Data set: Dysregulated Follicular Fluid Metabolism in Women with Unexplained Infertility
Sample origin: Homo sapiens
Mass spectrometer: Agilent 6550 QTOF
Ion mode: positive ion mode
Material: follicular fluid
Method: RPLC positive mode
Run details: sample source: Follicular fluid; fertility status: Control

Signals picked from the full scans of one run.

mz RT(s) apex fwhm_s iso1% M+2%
441.242 433 7.0e3 43 - -
213.161 433 6.6e3 59 - -
560.357 433 6.4e3 14 - -
187.145 433 6.0e3 76 - -
636.407 433 5.8e3 19 - -
443.269 433 5.6e3 19 - -
255.168 433 5.0e3 36 - -
412.298 433 5.0e3 14 - -
386.202 433 4.8e3 22 - -
245.186 433 4.6e3 56 - -
169.098 433 4.6e3 100 - -
683.400 433 4.2e3 27 - -
491.263 433 4.1e3 29 - -
392.272 433 3.9e3 43 - -
395.252 433 3.8e3 36 - -
107.068 433 3.4e3 17 - -
564.237 433 3.2e3 36 - -
393.253 433 2.9e3 19 - -
342.295 433 2.8e3 33 - -
311.219 436 1.0e4 40 - -
215.176 436 1.0e4 55 - -
173.130 436 9.1e3 86 - -
147.114 436 7.4e3 98 - -
129.066 436 7.2e3 85 - -
620.412 436 6.9e3 14 - -
227.176 436 5.7e3 49 - -
297.129 436 5.4e3 49 - -
388.299 436 5.0e3 43 - -
197.129 436 4.8e3 55 - -
139.037 436 4.8e3 36 - -
447.164 436 4.6e3 27 - -
183.114 436 4.5e3 62 - -
223.144 436 4.4e3 46 - -
364.052 436 4.3e3 97 - -
241.155 436 3.9e3 46 - -
247.222 436 3.9e3 22 - -
116.105 436 3.6e3 81 - -
400.219 436 3.6e3 16 - -
363.106 436 3.4e3 26 - -
270.275 436 3.2e3 24 - -
156.093 436 2.9e3 36 - -
309.143 436 2.8e3 30 - -
355.204 436 2.4e3 18 - -
379.149 441 1.6e4 52 - -
741.379 441 1.0e4 15 - -
143.083 441 6.5e3 130 - -
163.036 441 6.5e3 43 - -
410.285 441 6.4e3 36 - -
333.199 441 6.1e3 46 - -
886.510 441 5.3e3 13 - -
332.310 441 4.8e3 29 - -
634.427 441 4.7e3 13 - -
374.269 441 4.3e3 53 - -
754.475 441 4.2e3 33 - -
377.227 441 3.9e3 15 - -
487.293 441 3.6e3 29 - -
583.367 441 3.5e3 18 - -
442.245 441 3.4e3 29 - -
536.313 441 3.0e3 21 - -
254.195 441 2.8e3 29 - -
310.232 441 2.8e3 34 - -
286.269 441 2.7e3 27 - -
428.310 444 1.6e4 26 - -
237.109 444 1.3e4 39 - -
631.254 444 1.1e4 34 38 -
153.052 444 8.9e3 36 - -
650.423 444 7.1e3 15 - -
355.259 444 6.0e3 31 - -
317.111 444 5.6e3 36 - -
680.434 444 4.3e3 12 - -
585.263 444 3.6e3 20 - -
407.142 444 3.4e3 30 - -
231.171 444 2.8e3 36 - -
207.062 444 2.6e3 26 - -
607.257 447 9.4e3 60 - -
373.268 447 7.2e3 49 - -
428.276 447 6.3e3 56 - -
664.439 447 5.2e3 12 - -
239.194 447 4.8e3 39 - -
430.317 447 4.5e3 34 - -
228.264 447 3.5e3 19 - -
310.198 451 7.2e3 53 - -
930.536 451 6.0e3 15 - -
429.216 451 5.2e3 40 - -
214.213 451 4.4e3 29 - -
358.289 454 1.6e4 40 23 80
780.449 454 1.4e4 14 - -
309.200 454 8.6e3 43 - -
449.319 454 7.8e3 40 - -
585.333 454 7.1e3 57 - -
430.223 454 6.5e3 50 - -
608.262 454 6.1e3 57 - -
513.331 454 6.0e3 37 - -
537.279 454 5.9e3 70 - -
514.344 454 5.6e3 29 - -
308.274 454 5.5e3 31 - -
431.272 454 4.7e3 50 - -
399.240 454 4.6e3 13 - -
328.238 454 3.8e3 22 - -
321.142 454 3.7e3 34 - -
